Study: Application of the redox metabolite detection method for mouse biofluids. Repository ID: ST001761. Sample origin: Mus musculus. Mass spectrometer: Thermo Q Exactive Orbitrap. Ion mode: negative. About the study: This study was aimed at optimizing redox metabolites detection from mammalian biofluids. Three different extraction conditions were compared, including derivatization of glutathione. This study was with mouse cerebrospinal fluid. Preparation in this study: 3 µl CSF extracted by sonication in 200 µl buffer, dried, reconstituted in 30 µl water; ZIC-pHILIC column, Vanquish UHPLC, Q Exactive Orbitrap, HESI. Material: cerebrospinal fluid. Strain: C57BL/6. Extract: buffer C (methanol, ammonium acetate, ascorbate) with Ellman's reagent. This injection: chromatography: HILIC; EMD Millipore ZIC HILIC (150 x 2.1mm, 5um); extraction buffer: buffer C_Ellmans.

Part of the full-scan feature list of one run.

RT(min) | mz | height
7.90 | 160.991 | 1.3e5
7.92 | 355.052 | 2.8e5
7.92 | 406.965 | 8.1e4
7.93 | 167.021 | 3.0e5
7.93 | 363.038 | 2.5e5
7.93 | 396.971 | 2.4e5
7.93 | 229.997 | 2.4e5
7.93 | 229.000 | 1.2e5
7.93 | 377.034 | 6.3e4
7.93 | 359.048 | 6.1e4
7.95 | 136.033 | 5.2e5
7.95 | 101.024 | 4.1e5
7.95 | 133.014 | 1.4e5
7.95 | 135.023 | 6.1e4
7.98 | 98.967 | 4.6e5
8.01 | 103.004 | 9.7e5
8.01 | 307.048 | 9.3e5
8.01 | 226.013 | 5.0e5
8.01 | 306.052 | 2.7e5
8.01 | 337.059 | 2.5e5
8.01 | 164.028 | 2.0e5
8.01 | 244.023 | 1.7e5
8.01 | 201.052 | 1.4e5
8.01 | 215.033 | 1.3e5
8.01 | 562.955 | 9.1e4
8.01 | 578.950 | 8.6e4
8.01 | 222.999 | 7.2e4
8.01 | 323.080 | 7.0e4
8.01 | 336.062 | 6.4e4
8.01 | 362.042 | 6.2e4
8.01 | 211.001 | 6.1e4
8.01 | 116.983 | 6.0e4
8.01 | 269.014 | 6.0e4
8.02 | 228.000 | 6.4e5
8.03 | 208.986 | 1.0e6
8.03 | 111.009 | 9.6e5
8.03 | 327.057 | 6.3e5
8.03 | 334.047 | 3.2e5
8.03 | 112.988 | 3.2e5
8.03 | 308.067 | 3.1e5
8.03 | 382.966 | 2.6e5
8.03 | 213.982 | 2.3e5
8.03 | 365.054 | 2.0e5
8.03 | 339.074 | 1.5e5
8.03 | 135.024 | 1.4e5
8.03 | 352.070 | 9.8e4
8.03 | 246.020 | 7.2e4
8.03 | 213.186 | 6.8e4
8.03 | 200.020 | 6.6e4
8.03 | 381.049 | 6.5e4
8.03 | 364.057 | 6.5e4
8.03 | 281.058 | 6.2e4
8.03 | 352.058 | 5.9e4
8.06 | 87.009 | 7.1e5
8.06 | 75.009 | 2.1e5
8.06 | 137.034 | 2.1e5
8.06 | 135.035 | 1.2e5
8.06 | 309.047 | 1.1e5
8.06 | 357.068 | 9.6e4
8.06 | 323.060 | 6.3e4
8.08 | 160.842 | 1.2e5
8.08 | 287.039 | 6.4e4
8.11 | 192.989 | 2.0e5
8.11 | 94.925 | 1.9e5
8.11 | 132.868 | 1.9e5
8.11 | 239.004 | 1.4e5
8.11 | 316.991 | 1.0e5
8.11 | 194.986 | 6.9e4
8.11 | 293.049 | 6.0e4
8.13 | 334.059 | 1.0e5
8.13 | 111.009 | 8.1e5
8.13 | 320.998 | 3.5e5
8.13 | 92.928 | 3.1e5
8.13 | 88.004 | 2.0e5
8.13 | 353.054 | 1.7e5
8.13 | 181.985 | 1.7e5
8.13 | 145.008 | 1.6e5
8.13 | 145.019 | 1.5e5
8.13 | 289.037 | 1.2e5
8.13 | 199.805 | 1.1e5
8.13 | 310.998 | 9.7e4
8.13 | 182.988 | 9.7e4
8.13 | 313.023 | 6.3e4
8.13 | 323.043 | 6.2e4
8.16 | 115.004 | 7.7e5
8.16 | 180.991 | 2.5e5
8.16 | 214.997 | 2.1e5
8.16 | 167.987 | 1.5e5
8.16 | 162.839 | 9.7e4
8.16 | 204.981 | 8.9e4
8.16 | 156.967 | 8.8e4
8.16 | 364.978 | 6.9e4
8.16 | 216.993 | 6.4e4
8.18 | 250.981 | 1.6e5
8.18 | 91.022 | 9.0e5
8.18 | 273.959 | 1.9e5
8.18 | 145.020 | 1.7e5
8.18 | 411.978 | 1.5e5
8.18 | 135.036 | 1.3e5
8.18 | 145.051 | 7.2e4
8.18 | 135.025 | 6.5e4
8.18 | 363.942 | 6.5e4
8.21 | 99.009 | 7.7e5
8.21 | 127.004 | 8.5e4
8.23 | 147.019 | 2.5e5
8.23 | 197.808 | 1.9e5
8.23 | 195.811 | 1.4e5
8.23 | 134.865 | 1.1e5
8.23 | 96.977 | 1.1e5
8.23 | 145.006 | 7.0e4
8.25 | 291.036 | 1.6e5
8.26 | 151.004 | 1.3e5
8.26 | 186.978 | 6.2e4
8.28 | 145.023 | 6.1e4
8.31 | 337.041 | 2.1e5
8.31 | 533.974 | 7.3e4
8.33 | 332.062 | 1.4e5
8.33 | 319.031 | 7.2e4
8.33 | 390.049 | 6.3e4
8.35 | 426.937 | 1.1e6
8.35 | 260.993 | 1.0e6
8.35 | 229.986 | 5.7e5
8.35 | 276.987 | 4.6e5
8.35 | 321.985 | 4.6e5
8.35 | 350.976 | 4.4e5
8.35 | 458.909 | 3.3e5
8.35 | 303.974 | 2.7e5
8.35 | 416.947 | 2.6e5
8.35 | 275.979 | 2.3e5
8.35 | 261.980 | 1.8e5
8.35 | 364.991 | 1.8e5
8.35 | 586.993 | 1.8e5
8.35 | 273.976 | 1.7e5
8.35 | 277.995 | 1.7e5
8.35 | 398.956 | 1.7e5
8.35 | 531.943 | 1.3e5
8.35 | 275.013 | 1.3e5
8.35 | 362.994 | 1.2e5
8.35 | 365.975 | 1.1e5
8.35 | 309.916 | 1.1e5
8.35 | 409.043 | 8.6e4
8.35 | 410.959 | 8.3e4
8.35 | 381.970 | 7.8e4
8.35 | 301.011 | 7.2e4
8.35 | 625.951 | 6.4e4
8.35 | 460.905 | 6.0e4
8.35 | 379.007 | 6.0e4
8.36 | 138.986 | 5.0e5
8.36 | 181.072 | 2.7e5
8.36 | 178.992 | 2.6e5
8.36 | 812.923 | 1.1e5
8.36 | 144.006 | 1.1e5
8.36 | 148.994 | 9.3e4
8.36 | 98.743 | 7.7e4
8.36 | 193.008 | 7.4e4
8.36 | 226.018 | 6.8e4
8.38 | 290.990 | 1.1e5
8.41 | 115.076 | 3.6e5
8.41 | 90.971 | 1.3e5
8.46 | 308.981 | 2.5e5
8.46 | 416.947 | 2.2e5
8.46 | 229.987 | 1.9e5
8.46 | 586.993 | 1.7e5
8.46 | 276.987 | 1.4e5
8.46 | 321.985 | 1.3e5
8.46 | 277.995 | 6.2e4
8.48 | 426.937 | 6.1e5
8.48 | 362.993 | 9.6e4
8.48 | 275.013 | 8.1e4
8.48 | 332.063 | 6.1e4
8.48 | 169.014 | 9.8e5
8.48 | 174.041 | 8.3e5
8.48 | 87.009 | 6.9e5
8.48 | 99.009 | 5.8e5
8.48 | 197.996 | 5.9e4
8.51 | 114.020 | 7.0e4
8.56 | 91.022 | 9.6e5
8.56 | 381.981 | 9.6e5
8.56 | 135.030 | 8.9e5
8.56 | 426.937 | 7.3e5
8.56 | 99.009 | 5.8e5
8.56 | 101.024 | 5.3e5
8.56 | 151.004 | 5.2e5
8.56 | 168.013 | 4.8e5
8.56 | 607.939 | 3.0e5
8.56 | 166.999 | 2.8e5
8.56 | 295.885 | 2.1e5
8.56 | 303.466 | 2.0e5
8.56 | 563.949 | 1.6e5
8.56 | 586.993 | 1.5e5
8.56 | 172.958 | 1.4e5
8.56 | 152.981 | 1.3e5
8.56 | 123.009 | 1.2e5
8.56 | 254.015 | 1.1e5
8.56 | 275.013 | 9.9e4
8.56 | 362.993 | 9.3e4
8.56 | 170.018 | 9.1e4
8.56 | 84.009 | 8.5e4
8.56 | 197.977 | 6.7e4
8.56 | 213.186 | 5.9e4
